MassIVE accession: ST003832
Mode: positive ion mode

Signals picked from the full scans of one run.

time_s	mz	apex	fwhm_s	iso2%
268	614.194	4.1e5	19	-
268	806.568	3.9e5	40	-
268	558.164	3.6e5	19	-
268	660.236	3.6e5	27	-
268	111.081	3.4e5	28	-
268	140.079	2.9e5	25	-
268	574.157	2.7e5	18	-
268	590.189	2.6e5	21	-
268	325.128	2.5e5	19	-
268	118.065	1.8e5	24	-
268	617.149	1.8e5	19	-
268	205.051	1.8e5	49	-
268	596.184	1.6e5	25	-
268	858.598	1.5e5	33	-
268	645.221	1.5e5	16	-
268	731.541	1.5e5	41	-
268	716.557	1.4e5	37	-
268	567.136	9.7e4	21	-
268	354.102	8.9e4	10	-
268	84.284	8.3e4	16	-
268	139.087	7.4e4	9	-
270	600.216	4.6e5	21	-
270	217.140	4.1e5	21	-
270	627.212	2.3e5	25	-
270	131.049	2.1e5	21	-
270	398.150	1.7e5	13	-
270	546.162	1.6e5	19	-
270	207.113	1.5e5	22	-
270	171.103	1.5e5	24	-
270	229.154	1.5e5	40	-
270	463.158	1.5e5	21	-
270	811.299	1.1e5	12	-
270	797.586	9.9e4	24	-
270	187.180	9.6e4	24	-
270	78.174	9.1e4	68	-
270	854.567	8.9e4	15	-
270	87.511	8.8e4	13	-
270	420.318	8.4e4	16	-
270	133.050	7.9e4	12	-
271	792.588	1.9e5	30	-
271	149.060	1.7e5	21	-
271	368.099	1.6e5	31	-
271	599.219	1.5e5	27	-
271	617.186	1.5e5	27	-
271	659.238	1.2e5	16	-
271	190.086	1.2e5	18	-
271	347.144	1.0e5	25	-
271	271.063	9.7e4	16	-
273	178.118	1.9e5	24	-
273	575.176	1.5e5	30	-
273	682.217	1.3e5	27	-
273	510.161	1.3e5	43	-
273	668.203	1.2e5	27	-
273	502.084	1.0e5	12	-
273	497.032	1.0e5	21	-
273	751.544	9.6e4	24	-
273	98.077	9.2e4	10	-
273	283.121	8.8e4	19	-
273	661.241	8.8e4	12	-
273	792.553	7.7e4	12	-
274	455.132	2.3e5	44	-
274	228.123	7.9e4	112	-
276	158.090	2.6e5	24	-
276	199.116	2.3e5	24	-
276	567.192	1.8e5	22	-
276	174.107	1.6e5	25	-
276	176.052	1.3e5	24	-
276	500.184	1.2e5	15	-
276	487.158	8.7e4	19	-
276	708.543	8.4e4	16	-
277	160.043	3.6e5	67	-
277	220.081	3.0e5	77	-
277	524.371	2.2e5	37	-
277	510.212	1.8e5	27	-
277	393.159	1.6e5	36	-
277	377.087	1.6e5	30	-
277	453.103	9.2e4	16	-
277	84.044	9.0e4	24	-
279	261.071	2.2e5	39	-
279	731.605	1.1e5	40	-
279	160.060	9.6e4	28	-
280	378.083	4.0e5	30	-
280	187.108	1.6e5	46	-
280	114.074	1.6e5	27	-
280	436.108	1.4e5	22	-
280	460.087	1.3e5	33	-
280	396.113	7.3e4	24	-
282	260.076	2.5e5	34	-
282	435.182	1.5e5	10	-
282	246.060	1.3e5	55	-
282	565.166	1.0e5	31	-
282	251.175	9.4e4	36	-
282	451.123	8.0e4	16	-
283	289.102	3.5e5	39	-
283	290.086	1.9e5	127	-
283	496.339	1.4e5	47	-
283	235.092	1.3e5	30	-
283	375.072	8.8e4	31	-
283	393.083	8.6e4	15	-
283	400.065	7.6e4	19	-
283	354.102	6.9e4	12	-
285	540.137	2.4e5	31	-
285	449.049	2.0e5	54	-
285	443.059	1.2e5	48	-
285	491.060	1.1e5	60	-
285	524.140	9.3e4	18	-
285	522.087	8.5e4	63	-
286	568.131	8.0e4	13	-
286	266.087	6.7e4	12	-
288	353.115	2.4e5	55	-
288	144.066	1.2e5	226	-
288	248.076	1.0e5	57	-
288	332.134	9.6e4	16	-
288	204.050	8.7e4	9	-
288	171.029	8.1e4	15	-
289	304.113	4.8e5	22	-
289	600.157	2.3e5	27	-
289	218.102	2.2e5	27	-
289	183.076	1.9e5	59	-
289	348.092	1.6e5	37	-
289	376.087	1.0e5	21	-
289	310.248	1.0e5	40	-
289	157.135	9.6e4	25	-
289	557.150	9.1e4	12	-
289	244.081	8.7e4	43	-
289	586.141	8.7e4	13	-
289	230.066	7.7e4	57	-
289	616.151	7.4e4	13	-
289	245.113	7.1e4	15	-
291	229.082	1.4e5	39	-
291	255.061	1.1e5	39	-
291	237.169	7.3e4	141	-
292	558.145	3.2e5	25	-
292	149.064	1.8e5	42	-
292	455.057	1.8e5	57	-
292	242.066	1.6e5	30	-
292	572.161	1.5e5	31	-
292	529.095	1.4e5	61	-
292	118.050	1.3e5	58	-
292	248.095	1.3e5	22	-
292	280.102	9.4e4	28	-
292	509.071	9.0e4	12	-
292	200.176	8.3e4	18	-
292	243.097	7.7e4	72	-
292	213.087	7.4e4	37	-
292	176.139	6.4e4	10	-
293	432.079	3.7e5	58	-
293	367.134	1.5e5	76	-
293	252.034	1.0e5	39	-
293	114.091	9.1e4	100	-
293	147.055	6.1e4	15	-
295	202.071	4.2e5	27	-
295	434.079	2.4e5	58	-
295	632.183	1.5e5	39	-
295	274.122	7.8e4	16	-
295	288.082	6.9e4	16	-
296	415.064	2.0e5	107	-
296	173.086	1.9e5	16	-
296	103.039	1.1e5	40	-
296	142.050	1.0e5	36	-
296	380.099	8.3e4	16	-
296	110.024	8.0e4	49	-
296	193.143	7.4e4	63	-
296	318.081	6.6e4	9	-
296	313.175	6.5e4	15	-
296	180.150	5.8e4	15	-
296	270.148	5.2e4	19	-
298	173.033	1.2e5	16	-
298	171.048	1.2e5	60	-
298	173.102	1.1e5	28	-
298	540.173	9.7e4	18	-
298	306.081	9.5e4	96	-
298	156.066	7.7e4	18	-
298	271.074	7.4e4	19	-
298	188.092	7.1e4	43	-
298	181.084	6.9e4	27	-
298	270.108	6.9e4	13	-
298	720.587	6.4e4	7	-
298	420.093	6.4e4	12	-
298	310.112	6.3e4	15	-
298	414.069	6.2e4	10	-
299	137.071	4.1e5	22	-
299	214.071	2.8e5	30	-
299	429.080	1.4e5	22	-
299	465.151	1.2e5	92	-
299	248.169	1.1e5	145	-
299	400.243	8.9e4	48	-
299	254.086	7.1e4	18	-
299	256.175	6.6e4	12	-
299	227.139	6.1e4	48	-
301	232.081	4.4e5	25	-
301	174.089	3.0e5	19	-
301	209.092	1.6e5	28	-
301	331.130	1.1e5	18	-
301	343.063	1.0e5	48	-
301	321.081	1.0e5	45	-
301	391.170	8.9e4	24	-
301	588.194	7.9e4	49	-
301	196.126	6.6e4	19	-
302	250.092	4.5e5	30	-
